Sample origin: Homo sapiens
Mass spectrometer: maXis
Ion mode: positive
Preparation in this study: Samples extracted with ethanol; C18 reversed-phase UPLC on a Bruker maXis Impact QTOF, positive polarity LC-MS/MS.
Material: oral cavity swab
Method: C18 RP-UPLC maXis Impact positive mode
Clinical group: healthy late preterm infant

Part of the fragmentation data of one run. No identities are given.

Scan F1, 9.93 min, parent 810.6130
117.092 / 55
157.105 / 31
157.122 / 24
175.134 / 46
184.075 / 100
186.125 / 33
389.251 / 39
447.295 / 52
505.339 / 46
563.381 / 45
621.424 / 42
679.463 / 36
737.508 / 33
795.555 / 21

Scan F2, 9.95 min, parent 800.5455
87.046 / 16
115.077 / 17
117.092 / 35
157.124 / 20
175.134 / 23
184.075 / 36
233.176 / 18
389.254 / 21
447.297 / 29
505.337 / 24
563.379 / 22
621.430 / 19
679.463 / 20
800.544 / 100

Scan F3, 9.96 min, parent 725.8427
117.091 / 10
184.076 / 5
199.169 / 5
247.834 / 6
389.252 / 7
438.285 / 6
447.298 / 10
467.310 / 10
496.841 / 6
505.337 / 7
525.357 / 5
722.553 / 9
723.555 / 9
725.841 / 100

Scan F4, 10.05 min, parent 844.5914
117.092 / 6
157.106 / 3
175.135 / 5
186.126 / 4
233.175 / 3
389.253 / 4
447.293 / 6
505.338 / 7
563.380 / 6
621.423 / 6
679.464 / 5
737.509 / 5
795.550 / 3
844.591 / 100

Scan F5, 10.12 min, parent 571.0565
115.964 / 5
117.094 / 6
174.073 / 15
175.070 / 5
203.095 / 8
204.092 / 5
232.118 / 5
247.045 / 4
249.064 / 10
389.250 / 5
423.193 / 4
447.289 / 12
505.338 / 9
571.058 / 100

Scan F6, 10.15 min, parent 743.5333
117.091 / 62
157.123 / 50
175.134 / 56
186.126 / 71
380.247 / 74
409.265 / 72
438.289 / 100
447.297 / 65
467.309 / 78
496.332 / 55
525.356 / 69
554.378 / 49
679.464 / 78
737.503 / 76

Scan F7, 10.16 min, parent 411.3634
81.070 / 11
107.056 / 5
107.088 / 8
115.965 / 9
123.119 / 6
157.102 / 12
159.119 / 6
163.116 / 6
184.077 / 14
411.367 / 100

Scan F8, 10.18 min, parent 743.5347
175.134 / 75
186.125 / 65
233.175 / 55
380.251 / 56
389.249 / 63
409.277 / 57
438.292 / 100
447.297 / 95
467.313 / 86
496.331 / 75
525.354 / 66
554.376 / 61
679.465 / 86
737.508 / 69

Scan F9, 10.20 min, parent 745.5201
117.091 / 9
389.254 / 11
409.272 / 12
409.770 / 9
438.292 / 20
447.296 / 12
467.311 / 14
496.332 / 11
525.356 / 10
563.377 / 13
621.421 / 10
679.469 / 10
737.505 / 13
745.522 / 100

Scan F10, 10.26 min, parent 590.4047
174.074 / 6
203.093 / 5
232.118 / 4
233.110 / 4
249.063 / 4
389.250 / 8
423.198 / 4
438.288 / 5
447.295 / 8
496.339 / 3
505.337 / 7
563.378 / 3
587.550 / 7
590.405 / 100

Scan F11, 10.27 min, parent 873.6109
117.092 / 7
157.105 / 4
175.134 / 4
186.125 / 5
389.252 / 5
447.293 / 7
505.338 / 8
563.378 / 7
621.422 / 7
622.425 / 3
679.465 / 7
737.505 / 5
795.548 / 5
873.610 / 100

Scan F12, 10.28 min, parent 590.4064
117.092 / 5
174.073 / 6
175.073 / 3
175.134 / 3
203.094 / 4
232.118 / 4
247.049 / 4
249.066 / 5
331.213 / 4
389.253 / 5
447.292 / 8
563.377 / 7
587.555 / 4
590.405 / 100

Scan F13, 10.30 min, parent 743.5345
117.092 / 81
175.134 / 65
186.124 / 67
380.251 / 59
389.252 / 60
409.272 / 71
438.290 / 81
447.296 / 100
467.313 / 75
525.353 / 68
563.378 / 69
621.423 / 71
679.463 / 70
737.508 / 77

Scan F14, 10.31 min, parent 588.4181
117.092 / 61
174.074 / 82
175.135 / 53
203.097 / 64
232.116 / 78
249.070 / 48
261.137 / 54
389.252 / 98
409.270 / 51
447.294 / 76
505.333 / 75
558.020 / 100
563.383 / 55
586.052 / 58

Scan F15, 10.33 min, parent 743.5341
117.093 / 57
157.123 / 53
186.127 / 44
380.247 / 41
389.254 / 62
409.270 / 48
438.293 / 66
447.297 / 62
467.313 / 100
496.334 / 55
505.340 / 60
525.860 / 41
621.428 / 46
679.466 / 55

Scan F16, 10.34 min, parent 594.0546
174.073 / 29
203.092 / 17
232.116 / 16
249.064 / 19
307.106 / 27
365.148 / 17
423.192 / 17
447.298 / 19
481.234 / 14
563.381 / 15
590.411 / 29
590.740 / 100
591.074 / 64
591.413 / 22

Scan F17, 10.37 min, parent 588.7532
155.079 / 39
157.126 / 39
174.077 / 49
175.071 / 53
232.113 / 36
249.065 / 38
333.206 / 40
389.250 / 57
447.295 / 45
467.316 / 33
505.340 / 56
558.021 / 100
563.378 / 76
586.049 / 50

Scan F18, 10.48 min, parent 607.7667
117.093 / 73
157.103 / 31
174.073 / 58
232.115 / 54
313.202 / 36
351.228 / 31
380.249 / 41
389.254 / 54
409.269 / 46
438.293 / 35
447.296 / 100
467.317 / 35
505.335 / 60
563.384 / 55

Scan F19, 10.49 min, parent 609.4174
117.093 / 3
174.073 / 6
175.135 / 4
232.114 / 3
249.065 / 3
313.197 / 4
389.252 / 5
409.270 / 4
438.293 / 4
447.295 / 8
467.814 / 3
505.336 / 5
563.379 / 6
609.418 / 100

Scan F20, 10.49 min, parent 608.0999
117.092 / 61
174.074 / 35
203.094 / 47
232.114 / 39
331.208 / 28
371.246 / 31
389.255 / 66
409.273 / 46
438.287 / 48
447.295 / 100
467.315 / 48
467.816 / 28
505.341 / 64
563.382 / 67

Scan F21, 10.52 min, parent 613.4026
174.073 / 19
203.093 / 13
232.116 / 10
247.049 / 10
249.065 / 12
307.106 / 11
365.146 / 10
505.337 / 9
563.379 / 13
609.752 / 47
610.087 / 100
610.422 / 51
610.755 / 20
611.091 / 11

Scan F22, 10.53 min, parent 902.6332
117.092 / 7
157.124 / 4
175.134 / 7
186.125 / 4
233.176 / 4
389.251 / 5
447.296 / 8
505.339 / 8
563.380 / 7
621.423 / 9
679.465 / 7
737.509 / 5
795.550 / 6
902.633 / 100

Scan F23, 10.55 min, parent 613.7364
174.073 / 27
203.095 / 23
209.032 / 16
247.049 / 14
249.065 / 30
307.106 / 17
365.148 / 14
447.294 / 14
481.234 / 15
505.336 / 19
563.385 / 20
610.086 / 51
610.422 / 100
610.756 / 26

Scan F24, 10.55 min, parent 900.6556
99.082 / 52
117.092 / 90
157.105 / 59
157.122 / 73
175.134 / 85
233.176 / 57
389.251 / 70
447.294 / 82
505.341 / 91
563.381 / 100
621.422 / 87
679.466 / 94
737.504 / 84
795.549 / 69

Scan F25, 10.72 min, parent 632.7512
174.073 / 9
175.072 / 6
203.094 / 7
209.033 / 6
249.062 / 8
305.094 / 5
505.338 / 5
563.376 / 9
621.423 / 8
628.766 / 7
629.099 / 50
629.433 / 100
629.769 / 54
630.102 / 17

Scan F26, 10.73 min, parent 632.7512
174.073 / 11
203.094 / 8
232.114 / 8
247.048 / 6
249.065 / 6
365.148 / 7
505.337 / 6
563.377 / 8
621.420 / 11
629.099 / 58
629.434 / 100
629.767 / 56
630.103 / 16
630.438 / 8

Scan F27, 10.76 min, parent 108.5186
74.938 / 30
84.948 / 33
92.949 / 29
97.010 / 100
101.948 / 51
106.017 / 47

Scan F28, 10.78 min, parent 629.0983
117.092 / 3
174.073 / 3
175.133 / 3
380.249 / 3
389.250 / 6
409.269 / 3
438.290 / 5
447.297 / 7
467.314 / 3
496.333 / 3
505.337 / 7
563.377 / 5
621.422 / 6
629.100 / 100

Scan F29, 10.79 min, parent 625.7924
117.092 / 4
389.253 / 6
409.267 / 4
438.290 / 6
447.294 / 9
467.309 / 5
505.335 / 7
540.008 / 8
541.011 / 7
563.377 / 7
621.421 / 5
622.032 / 52
623.035 / 100
624.038 / 20

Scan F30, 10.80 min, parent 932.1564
117.092 / 6
175.134 / 7
186.125 / 6
389.254 / 7
447.293 / 6
505.339 / 7
563.380 / 7
621.425 / 7
679.467 / 9
680.466 / 5
737.502 / 7
795.552 / 6
853.585 / 6
932.155 / 100

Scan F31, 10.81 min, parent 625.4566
477.991 / 5
540.008 / 12
558.020 / 4
622.032 / 100
623.035 / 23

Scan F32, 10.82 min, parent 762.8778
117.091 / 73
157.123 / 58
175.134 / 63
186.126 / 65
409.271 / 100
438.292 / 82
438.794 / 67
447.299 / 67
467.815 / 71
496.335 / 95
505.336 / 64
525.355 / 69
525.856 / 58
737.503 / 64

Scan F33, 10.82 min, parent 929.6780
117.092 / 69
157.105 / 56
157.122 / 52
175.134 / 100
186.126 / 59
233.174 / 51
447.298 / 85
505.340 / 69
563.382 / 97
621.418 / 74
679.466 / 97
737.510 / 61
795.545 / 70
853.591 / 48

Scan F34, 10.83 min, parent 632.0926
628.765 / 73
629.099 / 100
629.434 / 64
629.770 / 26
630.102 / 7

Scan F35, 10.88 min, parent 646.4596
115.076 / 58
117.092 / 75
175.135 / 59
264.268 / 100
313.203 / 65
380.249 / 79
389.252 / 90
409.266 / 75
438.290 / 72
447.301 / 97
503.321 / 55
505.334 / 92
563.378 / 81
621.420 / 98

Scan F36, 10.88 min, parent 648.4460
117.093 / 4
175.133 / 4
203.091 / 5
264.272 / 13
313.201 / 4
331.213 / 5
337.104 / 5
389.251 / 6
409.266 / 6
438.289 / 5
447.296 / 11
563.379 / 5
621.420 / 9
648.446 / 100

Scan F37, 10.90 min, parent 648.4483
115.965 / 5
175.134 / 4
231.943 / 6
264.268 / 6
389.252 / 9
409.269 / 5
447.295 / 9
467.314 / 4
505.336 / 5
525.355 / 5
563.377 / 10
621.429 / 7
622.426 / 5
648.447 / 100

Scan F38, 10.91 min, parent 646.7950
117.092 / 65
175.134 / 46
231.943 / 38
264.270 / 54
380.249 / 38
389.254 / 77
409.265 / 57
409.774 / 45
438.297 / 33
447.294 / 100
467.312 / 48
505.336 / 70
563.376 / 50
621.420 / 83

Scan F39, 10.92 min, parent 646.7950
117.091 / 78
175.134 / 43
213.934 / 44
254.961 / 42
264.269 / 53
380.245 / 42
389.255 / 88
445.280 / 43
447.293 / 98
496.335 / 43
505.339 / 100
563.380 / 73
621.422 / 88
622.432 / 44

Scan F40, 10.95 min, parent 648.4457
117.092 / 5
175.134 / 4
231.944 / 5
389.253 / 7
409.266 / 5
438.290 / 5
447.294 / 8
467.312 / 4
496.334 / 5
505.336 / 7
563.377 / 5
621.421 / 7
622.427 / 4
648.448 / 100

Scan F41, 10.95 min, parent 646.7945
117.092 / 81
175.134 / 61
231.944 / 55
313.200 / 46
380.249 / 48
389.253 / 97
409.270 / 53
438.290 / 51
447.296 / 100
467.312 / 73
496.333 / 51
505.336 / 87
563.376 / 87
621.420 / 94

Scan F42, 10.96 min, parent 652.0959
174.073 / 5
175.070 / 4
203.095 / 5
232.114 / 5
621.424 / 5
648.110 / 7
648.447 / 75
648.782 / 100
649.117 / 61
649.449 / 20
649.786 / 7
650.120 / 4

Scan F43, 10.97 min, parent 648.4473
117.092 / 6
231.943 / 3
380.247 / 4
389.253 / 6
409.271 / 6
438.290 / 6
447.294 / 9
467.312 / 5
496.333 / 4
505.337 / 7
525.354 / 3
563.381 / 6
621.421 / 7
648.447 / 100

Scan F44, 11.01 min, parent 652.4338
174.071 / 10
203.094 / 10
247.048 / 8
249.063 / 10
307.106 / 11
365.149 / 8
447.297 / 9
505.334 / 10
621.423 / 8
648.447 / 10
648.782 / 82
649.115 / 100
649.450 / 49
649.782 / 14

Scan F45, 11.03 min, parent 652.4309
174.073 / 9
203.093 / 12
232.116 / 11
249.063 / 10
365.147 / 7
389.254 / 7
505.335 / 8
563.377 / 8
621.419 / 10
648.446 / 10
648.779 / 90
649.116 / 100
649.448 / 51
649.784 / 11

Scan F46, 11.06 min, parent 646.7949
117.092 / 69
175.134 / 37
313.201 / 36
380.248 / 56
389.253 / 86
409.270 / 67
438.290 / 57
438.794 / 37
447.295 / 100
467.312 / 56
496.331 / 52
505.338 / 93
563.380 / 73
621.421 / 92

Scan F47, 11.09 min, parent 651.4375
648.112 / 63
648.447 / 100
648.781 / 59
649.114 / 27
649.450 / 10

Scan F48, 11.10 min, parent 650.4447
648.112 / 90
648.448 / 100
648.781 / 56

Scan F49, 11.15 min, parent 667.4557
115.076 / 4
175.132 / 5
232.115 / 4
389.253 / 7
409.275 / 4
438.287 / 7
447.295 / 9
467.312 / 5
496.329 / 4
505.336 / 5
525.358 / 4
563.377 / 8
621.420 / 6
667.461 / 100

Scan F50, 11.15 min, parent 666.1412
117.092 / 75
175.134 / 44
313.202 / 40
389.254 / 70
409.266 / 68
409.771 / 45
438.293 / 100
447.294 / 89
467.311 / 48
496.334 / 49
505.339 / 78
563.383 / 48
621.420 / 54
663.465 / 39

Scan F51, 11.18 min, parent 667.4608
117.092 / 5
233.176 / 3
380.249 / 5
389.254 / 7
409.269 / 5
438.291 / 6
447.297 / 7
467.314 / 5
496.333 / 5
505.339 / 7
525.355 / 4
563.382 / 8
621.420 / 9
667.459 / 100

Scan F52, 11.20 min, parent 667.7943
117.092 / 5
175.133 / 4
313.201 / 3
380.246 / 5
389.254 / 6
409.268 / 7
438.293 / 5
447.293 / 7
467.310 / 5
496.332 / 4
505.334 / 6
563.377 / 6
621.422 / 7
667.795 / 100

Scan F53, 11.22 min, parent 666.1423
117.092 / 86
175.133 / 52
380.248 / 64
389.253 / 100
409.269 / 68
438.291 / 76
438.796 / 50
447.294 / 95
467.312 / 69
467.815 / 56
496.334 / 61
505.336 / 79
563.379 / 85
621.422 / 89

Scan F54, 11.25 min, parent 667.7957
117.092 / 5
380.249 / 5
389.252 / 7
409.269 / 6
409.769 / 3
438.291 / 6
447.295 / 8
467.311 / 6
496.333 / 5
505.337 / 7
525.354 / 4
563.379 / 7
621.421 / 6
667.794 / 100

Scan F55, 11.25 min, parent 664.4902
117.092 / 61
175.134 / 48
186.126 / 36
380.249 / 55
389.253 / 84
409.270 / 75
438.291 / 76
438.791 / 45
447.294 / 100
467.311 / 69
496.331 / 56
505.339 / 92
563.380 / 81
621.422 / 79

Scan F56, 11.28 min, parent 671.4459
667.463 / 5
667.794 / 75
668.128 / 100
668.464 / 64
668.799 / 20
669.133 / 8

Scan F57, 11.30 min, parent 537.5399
281.296 / 15
282.280 / 100
283.284 / 18
299.307 / 22
300.311 / 5
336.802 / 5
381.802 / 4
426.797 / 4

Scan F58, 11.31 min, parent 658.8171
117.091 / 75
157.105 / 44
175.134 / 48
380.250 / 50
389.255 / 55
409.271 / 77
438.290 / 67
438.792 / 46
447.294 / 100
467.312 / 69
496.329 / 59
505.339 / 68
563.378 / 41
621.417 / 51

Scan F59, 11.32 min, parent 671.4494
667.462 / 7
667.795 / 82
668.129 / 100
668.464 / 65
668.797 / 22
669.134 / 7

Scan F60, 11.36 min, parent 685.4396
174.076 / 1
203.094 / 1
232.115 / 1
233.176 / 1
290.154 / 1
496.836 / 1
553.339 / 2
609.399 / 1
665.466 / 2
667.454 / 3
667.801 / 2
668.130 / 1
679.466 / 1
685.440 / 100

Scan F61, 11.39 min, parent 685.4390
115.966 / 2
186.123 / 2
290.164 / 2
313.194 / 2
438.291 / 3
445.288 / 3
447.290 / 5
467.310 / 3
467.808 / 2
496.333 / 3
563.365 / 2
667.792 / 5
679.465 / 3
685.440 / 100

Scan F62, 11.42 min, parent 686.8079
115.078 / 5
157.105 / 4
186.127 / 4
380.242 / 5
389.249 / 4
409.267 / 4
438.292 / 8
447.294 / 4
505.336 / 5
621.420 / 7
667.789 / 4
668.134 / 5
679.467 / 5
686.806 / 100

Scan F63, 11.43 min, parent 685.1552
115.074 / 52
117.090 / 73
175.133 / 57
380.248 / 56
389.251 / 76
409.268 / 85
438.291 / 77
445.280 / 54
447.294 / 58
496.331 / 66
505.331 / 63
563.378 / 87
621.418 / 66
679.462 / 100

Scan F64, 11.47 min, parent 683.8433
117.091 / 49
175.133 / 76
380.250 / 52
389.252 / 66
409.266 / 68
438.291 / 60
447.293 / 100
467.313 / 60
496.332 / 77
505.336 / 88
525.356 / 60
563.376 / 67
621.426 / 70
679.463 / 92

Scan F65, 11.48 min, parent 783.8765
117.093 / 6
175.135 / 5
409.268 / 7
438.292 / 9
438.792 / 5
467.311 / 9
467.811 / 5
496.332 / 7
496.832 / 6
505.337 / 7
525.352 / 5
554.375 / 6
737.501 / 8
783.878 / 100

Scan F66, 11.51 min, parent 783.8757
117.090 / 7
186.122 / 7
380.252 / 7
409.270 / 8
438.287 / 8
447.295 / 7
467.310 / 11
496.332 / 8
496.834 / 8
525.356 / 11
525.857 / 7
554.880 / 7
679.477 / 7
783.880 / 100

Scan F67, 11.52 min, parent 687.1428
380.248 / 4
389.251 / 4
409.269 / 5
409.769 / 3
438.291 / 5
447.294 / 6
467.310 / 4
496.333 / 3
505.335 / 5
525.351 / 3
563.378 / 4
621.421 / 5
679.465 / 4
687.142 / 100

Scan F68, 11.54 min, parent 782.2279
117.092 / 66
380.248 / 68
409.270 / 86
438.293 / 69
438.792 / 42
447.295 / 54
467.310 / 100
467.813 / 51
496.332 / 81
505.339 / 54
525.352 / 44
583.395 / 59
583.902 / 39
737.501 / 47

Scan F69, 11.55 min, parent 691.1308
687.141 / 15
687.476 / 100
687.810 / 83
688.144 / 48
688.479 / 12
688.810 / 4

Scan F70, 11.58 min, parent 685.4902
117.092 / 80
186.125 / 46
380.248 / 74
389.252 / 80
409.268 / 87
438.290 / 100
447.293 / 93
467.309 / 80
467.811 / 50
496.331 / 61
505.338 / 72
563.379 / 76
621.421 / 86
679.461 / 92

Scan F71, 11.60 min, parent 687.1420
117.092 / 3
380.246 / 3
389.251 / 4
409.268 / 5
438.290 / 5
447.295 / 6
467.312 / 4
496.334 / 3
505.336 / 4
525.353 / 3
563.377 / 3
621.422 / 4
679.464 / 5
687.142 / 100

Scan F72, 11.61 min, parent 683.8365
117.092 / 63
380.248 / 63
389.252 / 77
409.268 / 66
438.290 / 87
447.295 / 100
467.311 / 91
496.332 / 66
496.835 / 41
505.337 / 89
525.352 / 43
563.379 / 64
621.420 / 70
679.463 / 94

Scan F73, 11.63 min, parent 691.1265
687.137 / 13
687.476 / 100
687.810 / 82
688.145 / 41
688.480 / 14

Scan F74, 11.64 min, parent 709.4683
133.976 / 6
365.137 / 36
686.806 / 93
687.032 / 5
687.139 / 100
687.475 / 45
687.813 / 27
688.144 / 13
705.821 / 29
706.153 / 30
706.487 / 24
706.820 / 22
707.157 / 15
707.491 / 15

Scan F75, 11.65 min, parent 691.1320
687.143 / 14
687.476 / 100
687.810 / 81
688.145 / 45
688.480 / 12
688.809 / 4

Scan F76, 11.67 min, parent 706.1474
117.090 / 6
186.126 / 9
290.157 / 6
319.182 / 7
365.140 / 24
438.293 / 7
467.814 / 7
496.333 / 11
503.323 / 7
686.813 / 51
687.142 / 55
687.474 / 37
687.804 / 19
706.152 / 100

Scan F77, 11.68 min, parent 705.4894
174.071 / 8
261.135 / 9
365.138 / 25
366.142 / 18
380.754 / 8
389.252 / 10
505.338 / 9
679.458 / 14
686.809 / 60
687.147 / 68
687.473 / 21
687.813 / 10
688.149 / 9
705.483 / 100

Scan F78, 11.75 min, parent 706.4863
117.092 / 5
365.138 / 12
380.249 / 6
389.250 / 6
409.267 / 6
438.287 / 6
467.313 / 7
496.328 / 5
563.381 / 6
679.464 / 7
686.808 / 9
687.145 / 10
687.475 / 11
706.487 / 100

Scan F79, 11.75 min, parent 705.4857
115.075 / 14
175.133 / 13
365.135 / 23
380.247 / 13
409.265 / 15
438.293 / 21
447.297 / 16
496.329 / 13
621.419 / 19
679.460 / 14
686.807 / 16
687.143 / 19
687.473 / 15
705.480 / 100

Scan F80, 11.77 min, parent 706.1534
186.125 / 4
365.136 / 6
380.243 / 4
389.248 / 4
438.293 / 5
447.295 / 6
467.309 / 7
505.339 / 5
525.356 / 4
679.461 / 5
686.812 / 7
687.137 / 5
687.475 / 4
706.153 / 100

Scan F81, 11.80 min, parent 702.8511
117.092 / 71
175.133 / 69
380.251 / 78
389.253 / 67
409.271 / 98
438.289 / 77
438.792 / 80
447.295 / 96
467.309 / 100
496.835 / 54
505.332 / 81
563.376 / 60
621.422 / 75
679.464 / 95

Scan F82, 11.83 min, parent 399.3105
115.964 / 33
116.972 / 11
117.960 / 11
133.975 / 6
149.990 / 5
379.315 / 10
393.970 / 6
397.301 / 5
399.309 / 100

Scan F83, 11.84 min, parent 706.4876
117.092 / 3
380.246 / 4
389.253 / 4
409.271 / 5
438.293 / 5
447.293 / 5
467.311 / 4
496.335 / 4
505.333 / 4
525.354 / 3
563.378 / 4
621.420 / 3
679.463 / 4
706.488 / 100

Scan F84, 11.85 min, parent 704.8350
117.092 / 55
175.133 / 39
371.241 / 38
380.246 / 56
389.251 / 53
409.268 / 64
438.287 / 100
447.295 / 74
467.311 / 73
496.332 / 71
505.333 / 76
563.378 / 51
621.420 / 63
679.463 / 75

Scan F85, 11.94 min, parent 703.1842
117.092 / 60
380.247 / 62
389.251 / 68
409.268 / 93
438.289 / 87
447.293 / 91
467.310 / 100
467.812 / 53
496.333 / 61
505.335 / 78
525.352 / 55
563.376 / 60
621.421 / 59
679.462 / 72

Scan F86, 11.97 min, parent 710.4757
706.485 / 13
706.822 / 100
707.157 / 76
707.491 / 41
707.824 / 16

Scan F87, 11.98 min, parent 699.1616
117.092 / 93
175.133 / 82
380.248 / 65
389.252 / 85
409.267 / 86
438.289 / 95
447.295 / 86
467.311 / 97
496.331 / 100
505.338 / 94
525.352 / 69
563.377 / 70
621.417 / 55
679.466 / 63

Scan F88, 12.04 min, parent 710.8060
706.489 / 4
706.823 / 22
707.156 / 100
707.492 / 50
707.825 / 19
708.153 / 5

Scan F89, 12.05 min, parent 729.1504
685.441 / 8
686.430 / 6
706.154 / 95
706.489 / 100
706.823 / 40
707.153 / 35
707.490 / 15
725.172 / 9
725.498 / 49
725.834 / 52
726.168 / 36
726.504 / 17
726.834 / 8

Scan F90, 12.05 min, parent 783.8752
184.073 / 5
409.272 / 6
467.311 / 8
496.327 / 10
525.358 / 6
612.410 / 5
679.461 / 6
706.143 / 5
737.491 / 9
783.876 / 100
